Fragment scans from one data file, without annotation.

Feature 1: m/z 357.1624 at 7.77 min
99.926 57
100.926 49
101.924 62
115.921 34
116.920 27
116.928 73
117.919 41
117.928 87
118.926 111
313.171 9
345.160 15
357.161 999

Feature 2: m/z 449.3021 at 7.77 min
221.175 88
226.180 103
228.196 144
229.199 20
244.191 84
266.173 131
393.220 155
394.223 36
395.220 114
396.224 22
397.216 45
408.308 999
409.311 243
410.314 35
449.302 168

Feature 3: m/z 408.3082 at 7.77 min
81.019 738
94.026 270
108.042 63
113.008 64
122.058 64
136.073 75
150.089 114
164.105 100
178.120 109
192.136 76
206.152 126
220.167 120
221.175 178
236.162 705
248.162 64
250.178 999
266.173 304
362.302 191

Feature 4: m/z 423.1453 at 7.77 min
99.926 129
115.921 98
116.929 224
355.158 999

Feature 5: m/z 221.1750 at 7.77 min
158.964 76
221.175 999

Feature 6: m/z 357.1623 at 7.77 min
99.926 58
100.926 50
101.924 70
115.921 37
116.920 27
116.928 72
117.919 43
117.928 87
118.926 110
313.171 8
345.160 14
357.161 999

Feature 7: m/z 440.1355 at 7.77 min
99.926 155
115.921 107
116.929 274
355.159 999
440.136 376

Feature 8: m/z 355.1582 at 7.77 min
99.926 211
115.921 134
116.929 365
343.158 15
355.159 999

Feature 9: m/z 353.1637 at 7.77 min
97.931 163
113.926 108
114.934 281
116.928 17
341.164 19
353.164 999

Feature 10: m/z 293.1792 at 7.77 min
293.179 999

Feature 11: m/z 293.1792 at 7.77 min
96.960 143
293.179 999

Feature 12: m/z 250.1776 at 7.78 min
90.977 285
250.178 999
